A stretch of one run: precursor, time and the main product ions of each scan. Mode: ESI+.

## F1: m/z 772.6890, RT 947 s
        mass    rel. int.
     57.0707           24
     86.0970           66
    116.9682          129
    124.9999           40
    184.0733          466
    195.0361          157
    237.0828          117
    284.3309           41
    536.6127          999
    537.6164          135

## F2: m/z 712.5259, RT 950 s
        mass    rel. int.
     67.0550            8
     81.0705           17
     92.0194           10
     95.0860           26
    152.0318           21
    360.2508            8
    378.2614           71
    395.2601            8
    396.2637            8
    420.3104           17
    439.3446            8
    450.3171           28
    464.3371            8
    658.5386           22
    676.5480          363
    676.6661            9
    677.5483           52
    712.5252          999

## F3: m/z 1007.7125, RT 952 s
        mass    rel. int.
     86.0970          145
    124.9999           97
    184.0732          999
    813.6837          177
    814.6875           32

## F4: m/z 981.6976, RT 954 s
        mass    rel. int.
     86.0970          147
    124.9999           91
    184.0733          999
    787.6682          164
    788.6714           36

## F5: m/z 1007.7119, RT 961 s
        mass    rel. int.
     86.0970          146
     98.9845           21
    124.9999           90
    184.0733          999
    813.6837          199
    814.6871           45

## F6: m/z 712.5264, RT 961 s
        mass    rel. int.
     57.0707           23
     67.0549           15
     69.0706           19
     71.0863           16
     81.0704           19
     85.1019           13
     86.0243           13
     95.0860           29
    109.1015           18
    118.0501           13
    152.0317           14
    356.2800           15
    378.2612           72
    395.2587           29
    396.2610           17
    439.3459           15
    676.5473          567
    677.5490           80
    712.5247          999

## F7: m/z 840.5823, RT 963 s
        mass    rel. int.
     60.0453           35
     74.0608           46
     86.0970           75
     97.1017           24
    116.9682          827
    124.9999           45
    134.9786           33
    152.9888           28
    184.0733          424
    185.0773           23
    195.0361          999
    196.0395           22
    280.2637           28
    316.2399           43
    334.2505           27
    348.2662           53
    366.2769           20
    628.5436           25
    646.5538          297
    647.5584           55

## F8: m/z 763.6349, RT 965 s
        mass    rel. int.
     59.0612          999
     60.0816          692
    100.0397           43
    118.0500           22
    132.0655           31
    136.0159           29
    184.0733           63
    263.2365           22
    374.2453           57
    406.2716          162
    686.5280           26

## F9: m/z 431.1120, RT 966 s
        mass    rel. int.
     92.0224           54
    116.9682          961
    134.9785           82
    152.9890           42
    165.0911           49
    195.0361          999
    237.0829          802
    237.1075           20

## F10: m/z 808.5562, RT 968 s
        mass    rel. int.
     60.0452           26
     86.0970           31
    116.9682          670
    134.9786           27
    146.9816           27
    152.9892           21
    184.0733           71
    195.0361          999
    334.2505           44
    614.5271          146
    615.5333           22
    626.5853           21

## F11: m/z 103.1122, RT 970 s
        mass    rel. int.
     53.0030          302
     53.9986           27
     55.0186           37
     58.0659          134
     59.0499          162
     60.0452          239
     60.0479           33
     60.0533          112
     60.0816           42
     61.0293          999
     61.0535           24
     67.9899           36
     72.0817           24
     74.0969          191
     92.0230          151

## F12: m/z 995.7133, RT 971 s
        mass    rel. int.
     86.0970          145
    124.9999           92
    184.0732          999
    801.6834          181
    802.6865           38

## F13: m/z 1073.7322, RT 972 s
        mass    rel. int.
     86.0970          171
    125.0000          114
    184.0733          999
    185.0768           54
    878.6991          196
    879.7028          181

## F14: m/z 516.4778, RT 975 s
        mass    rel. int.
     57.0706           89
     58.0660           29
     71.0862           72
     85.1021           22
     92.0187           65
     92.0248           42
     95.0860           25
     96.1231           20
    269.2466          107
    338.3779          999
    339.3791          109
    366.4089           93
    516.4764          551

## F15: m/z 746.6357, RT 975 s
        mass    rel. int.
     57.0707           38
     58.0660          257
     69.0707           20
     71.0861           21
     86.0970           25
    184.0732          177
    282.2798           55
    296.3310          292
    297.3343           25
    306.2808           20
    466.2755           31
    534.5960           60
    552.6078          999
    553.6100          188
    606.6165           33

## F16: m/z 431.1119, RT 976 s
        mass    rel. int.
    116.9682          985
    134.9784           64
    152.9893           34
    195.0361          999
    237.0828          747
    238.0867           30

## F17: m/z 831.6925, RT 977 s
        mass    rel. int.
     60.0452           96
     60.0816           32
     86.0970          173
    125.0000           96
    184.0733          999
    185.0769           54
    217.0180          110
    264.2685           48
    282.2792           48
    300.2898           36
    650.6453           43
    651.6480           30
    668.6548           71
    669.6581           59
    831.6966           60

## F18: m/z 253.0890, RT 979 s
        mass    rel. int.
     59.0612          999
    108.9269          462
    116.9683          532
    126.9373           77
    132.9629          119
    150.9563           56
    168.9840          327
    193.0036           58
    195.0361          398
    211.0311           45

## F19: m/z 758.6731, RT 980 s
        mass    rel. int.
     57.0707           22
     86.0970           24
    184.0733          159
    339.2894           38
    564.6440          999
    565.6475          179

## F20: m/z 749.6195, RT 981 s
        mass    rel. int.
     57.0706           24
     59.0612          434
     60.0816          999
     67.0550           20
     71.0862           23
     81.0705           31
     83.0863           24
     86.0241           30
     88.0400           22
     92.0200           20
     95.0860           32
    100.1125           25
    109.1017           22
    118.0501           35
    136.0164           22
    184.0735           36
    263.2387           22
    374.2472           22
    392.2561          134
    672.5333          172
    673.5377           26

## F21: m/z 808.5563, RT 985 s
        mass    rel. int.
     57.0708           27
     60.0453           39
     86.0970           27
     92.0192           28
    116.9682          780
    152.9896           24
    184.0731          145
    195.0361          999
    280.2642           32
    316.2399          115
    334.2503          103
    614.5270          390
    615.5309           42

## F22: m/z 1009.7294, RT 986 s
        mass    rel. int.
     86.0970          148
    124.9999           97
    184.0732          999
    815.6998          177
    816.7031           34

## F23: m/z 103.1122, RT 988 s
        mass    rel. int.
     53.0032          317
     54.0108           35
     58.0660           67
     59.0499          131
     60.0453          227
     60.0534          113
     60.0816           33
     61.0293          999
     67.9897           29
     72.0817           30
     74.0972          143
     84.0815           45
     92.0190           46
     92.0238           37

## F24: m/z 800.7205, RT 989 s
        mass    rel. int.
     57.0708           22
     60.0816           37
     86.0971          163
    116.9682          111
    125.0000           78
    184.0734          999
    195.0361          136
    237.0830          123
    564.6444          948
    565.6479          150

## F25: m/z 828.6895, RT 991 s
        mass    rel. int.
     59.0612           27
     60.0816           33
     86.0970          156
    104.1074           20
    116.9684           44
    124.9999           93
    184.0733          999
    185.0774           31
    195.0360           62
    252.2683           26
    264.2683          144
    590.6605           28
    591.6630          127
    592.6682           39
    648.6254           22
    828.6824           49

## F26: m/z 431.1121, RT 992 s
        mass    rel. int.
     92.0246           22
    116.9682          942
    134.9784           78
    152.9890           35
    165.0913           24
    195.0361          999
    237.0829          739

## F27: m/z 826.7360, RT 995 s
        mass    rel. int.
     59.0612           36
     71.0863           21
     86.0970           47
    116.9682          381
    124.9998           24
    134.9786           25
    184.0733          242
    195.0361          492
    237.0827          131
    340.3922           22
    590.6596          999
    591.6638          175

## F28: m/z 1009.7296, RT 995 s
        mass    rel. int.
     86.0970          141
    124.9999          104
    184.0733          999
    815.7001          186
    816.7034           31

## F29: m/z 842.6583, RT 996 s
        mass    rel. int.
     60.0816           21
     86.0970           94
    116.9682          686
    124.9999           58
    134.9786           29
    152.9891           25
    184.0733          613
    185.0772           30
    195.0361          999
    196.0396           20

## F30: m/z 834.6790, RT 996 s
        mass    rel. int.
     60.0816           10
     67.0550            6
     69.0707            6
     81.0706            6
     86.0970           59
     95.0860           10
    104.1076           10
    125.0001           23
    146.9819           11
    184.0734          230
    185.0773           34
    186.0605            8
    186.0788           29
    195.0367           10
    203.0522            9
    652.6002            5
    834.6794          999

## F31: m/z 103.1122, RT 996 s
        mass    rel. int.
     51.0695           36
     53.0029          284
     58.0659          107
     59.0499          168
     60.0453          302
     60.0533           62
     61.0293          999
     74.0971          356
     92.0196           91

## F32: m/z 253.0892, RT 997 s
        mass    rel. int.
     59.0612          999
     92.0218           33
    108.9269          345
    116.9683          483
    126.9371           61
    132.9631           74
    150.9556           36
    150.9739           25
    168.9839          225
    193.0040           35
    195.0362          404
    211.0319           26

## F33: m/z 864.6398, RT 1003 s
        mass    rel. int.
     67.0549           29
     95.0858           26
    116.9684           24
    195.0365           38
    217.0180          499
    670.6107          999
    671.6170          144

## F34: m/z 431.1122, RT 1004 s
        mass    rel. int.
    116.9682          889
    134.9787           63
    152.9890           32
    195.0361          999
    237.0828          863
    238.0864           25

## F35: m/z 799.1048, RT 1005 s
        mass    rel. int.
     86.0969           41
    184.0733          235
    217.0179          999
    218.0216           24
    411.0465          282

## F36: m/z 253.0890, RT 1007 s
        mass    rel. int.
     59.0612          999
     90.9166           20
     92.0216           41
    108.9269          521
    116.9682          503
    126.9370           93
    132.9630          138
    150.9557           37
    168.9840          364
    193.0035           25
    193.0215           20
    195.0361          415
    211.0309           51

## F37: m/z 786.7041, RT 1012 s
        mass    rel. int.
     60.0816           37
     86.0970          148
    124.9999           94
    184.0732          999
    185.0772           29
    592.6750          568
    593.6781           92

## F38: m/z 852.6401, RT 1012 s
        mass    rel. int.
     86.0970           42
     95.0861           24
    184.0732          132
    217.0178          655
    658.6104          999
    659.6144          183

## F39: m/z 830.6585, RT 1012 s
        mass    rel. int.
     60.0816           24
     86.0969          111
    116.9681          654
    124.9999           55
    134.9785           30
    152.9890           22
    184.0732          608
    185.0769           28
    195.0359          999
    196.0396           23
    592.6745           30
    593.6782          143
    594.6815           42

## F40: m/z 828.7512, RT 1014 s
        mass    rel. int.
     71.0863           21
    116.9682          159
    184.0732           89
    195.0361          190
    237.0827          131
    284.3316           21
    340.3933           25
    592.6750          999
    593.6784          168

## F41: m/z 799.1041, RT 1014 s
        mass    rel. int.
    184.0733          103
    217.0178          999
    411.0465          269

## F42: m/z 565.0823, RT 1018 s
        mass    rel. int.
     92.0215           27
    116.9681          586
    118.9840           35
    134.9787           27
    159.0146           34
    184.8560           33
    192.8973           22
    195.0360          999
    196.0390           25
    268.9494           70
    310.9966           64
    329.0069          103
    353.0432           27
    371.0540          730
    372.0566           35

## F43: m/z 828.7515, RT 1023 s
        mass    rel. int.
    116.9682          291
    134.9785           22
    184.0733          104
    195.0361          401
    237.0828          127
    284.3315           21
    340.3932           21
    592.6752          999
    593.6786          163

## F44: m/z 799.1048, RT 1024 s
        mass    rel. int.
    184.0732          107
    217.0179          999
    218.0219           25
    262.2526           67
    411.0466          240

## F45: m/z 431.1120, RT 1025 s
        mass    rel. int.
    116.9682          926
    134.9786           70
    152.9889           31
    195.0361          999
    196.0391           21
    237.0828          740
    238.0858           24

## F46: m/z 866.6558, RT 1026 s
        mass    rel. int.
     95.0859           22
    116.9683           20
    195.0359           23
    217.0180          583
    672.6262          999
    673.6298          180

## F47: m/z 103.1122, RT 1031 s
        mass    rel. int.
     53.0031          282
     55.0186           21
     58.0660          134
     59.0500          122
     60.0452          200
     60.0532          105
     60.0815           74
     61.0292          999
     67.9899           58
     72.0814           36
     74.0971          334
     84.0815           21

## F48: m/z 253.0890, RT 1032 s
        mass    rel. int.
     59.0612          999
     90.9165           22
    108.9268          606
    116.9682          461
    126.9371          101
    132.9629          146
    150.9559           32
    150.9741           30
    168.9838          414
    193.0036           37
    195.0361          417
    211.0303           56

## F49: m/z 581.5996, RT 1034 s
        mass    rel. int.
     57.0707           33
     59.0612          688
     60.0816          999
     71.0863           41

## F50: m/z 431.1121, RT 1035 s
        mass    rel. int.
     92.0233           23
    116.9682          996
    134.9786           79
    152.9891           42
    195.0361          999
    196.0395           27
    237.0827          802
    238.0880           28

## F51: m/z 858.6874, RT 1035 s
        mass    rel. int.
     60.0816           24
     81.0705           29
     86.0970           72
     95.0859           31
    116.9682          666
    124.9999           41
    134.9785           29
    152.9892           26
    184.0733          410
    195.0361          999
    196.0395           21
    397.3823           27
    547.4715           39

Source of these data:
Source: Homo sapiens
Mass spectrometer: Q-Exactive MS
Study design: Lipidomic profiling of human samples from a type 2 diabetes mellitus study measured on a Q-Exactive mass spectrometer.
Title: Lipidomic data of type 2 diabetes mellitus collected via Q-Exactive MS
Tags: metabolomics
